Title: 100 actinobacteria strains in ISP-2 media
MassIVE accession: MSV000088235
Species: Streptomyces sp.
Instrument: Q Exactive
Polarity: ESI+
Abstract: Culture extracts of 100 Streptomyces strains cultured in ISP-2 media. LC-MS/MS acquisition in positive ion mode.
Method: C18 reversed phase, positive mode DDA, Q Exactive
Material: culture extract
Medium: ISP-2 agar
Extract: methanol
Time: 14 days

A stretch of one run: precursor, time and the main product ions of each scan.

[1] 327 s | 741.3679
Peak m/z;RA
251.154;8
255.231;6
282.156;7
297.135;8
348.167;8
368.208;6
387.250;8
395.219;6
396.203;10
413.230;100
414.233;13
506.324;12
515.277;25
516.280;4
532.303;52
533.307;10
550.349;4
559.304;5
576.330;25
577.276;6
578.309;8
697.382;8

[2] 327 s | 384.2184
Peak m/z;RA
123.042;1
123.080;1
137.057;1
161.128;1
201.123;1
255.120;1
294.240;11
295.244;1
366.207;1
384.218;100

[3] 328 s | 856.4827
Peak m/z;RA
348.167;3
396.203;5
405.261;15
413.230;47
414.236;4
431.240;100
432.243;10
578.308;6
596.319;35
597.323;6
647.412;4
665.424;4
673.392;28
674.394;6
691.402;14
692.406;4
838.471;9
856.482;5

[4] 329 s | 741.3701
Peak m/z;RA
140.082;3
183.088;4
234.127;4
251.154;6
282.156;5
297.135;6
348.167;8
368.208;9
387.250;10
395.219;5
396.203;9
413.230;100
414.233;12
462.214;4
506.323;11
515.277;22
516.280;4
532.303;53
533.308;8
576.330;13
578.308;11
697.382;9

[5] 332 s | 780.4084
Peak m/z;RA
255.079;2
297.053;1
298.085;3
366.148;2
379.143;3
397.153;10
414.156;4
423.194;2
439.189;3
456.191;1
521.256;3
538.281;18
539.286;2
592.292;4
596.262;4
620.287;14
621.289;3
622.302;2
638.297;2
762.397;12
763.395;3
780.408;100

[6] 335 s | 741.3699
Peak m/z;RA
183.088;4
213.139;3
234.128;3
251.154;4
282.156;6
297.135;9
331.140;4
348.167;7
368.208;7
387.250;9
395.220;7
396.202;7
413.230;100
414.233;11
462.213;4
506.324;10
515.276;25
532.303;52
533.307;8
576.330;10
578.309;9
697.382;8

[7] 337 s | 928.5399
Peak m/z;RA
237.135;5
348.167;4
396.202;5
405.261;17
413.230;39
414.234;3
431.240;100
432.243;11
578.309;8
596.319;41
597.323;9
719.470;5
737.479;4
745.451;28
746.453;5
763.461;16
764.464;4
910.530;8
928.536;4

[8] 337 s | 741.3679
Peak m/z;RA
183.088;4
234.128;4
251.154;5
282.156;4
297.135;6
348.167;6
368.208;8
387.250;8
395.220;7
396.203;7
413.230;100
414.233;11
506.324;11
515.276;23
516.280;5
532.303;54
533.305;8
550.351;4
559.306;5
576.330;25
578.309;15
697.384;10

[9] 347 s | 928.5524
Peak m/z;RA
115.039;4
141.018;9
145.050;9
163.060;4
191.180;7
205.196;3
219.138;5
396.202;5
405.261;18
413.230;37
423.326;10
431.240;100
432.243;10
578.310;6
596.320;49
597.323;9
719.472;4
737.479;4
745.450;25
746.454;6
763.461;16
910.530;8

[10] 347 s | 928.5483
Peak m/z;RA
141.018;4
145.049;6
191.179;4
219.138;4
237.135;3
348.167;4
396.203;3
405.261;15
413.230;38
423.325;5
431.240;100
432.243;12
578.308;7
596.319;46
597.322;8
745.450;25
746.453;5
763.460;16
764.463;4
910.528;8
928.537;5

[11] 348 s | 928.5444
Peak m/z;RA
191.179;3
387.251;3
396.203;4
405.261;16
413.230;40
414.236;3
423.327;5
431.240;100
432.244;11
578.309;8
596.319;49
597.323;8
719.469;4
737.483;4
745.449;30
746.453;5
763.460;17
764.462;3
910.528;8
928.538;5

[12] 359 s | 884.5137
Peak m/z;RA
387.250;3
396.202;5
405.261;16
413.230;43
414.237;5
431.240;100
432.244;11
578.309;6
596.319;37
597.323;7
675.445;3
693.453;3
701.423;25
702.427;5
719.435;11
866.500;4
884.517;4
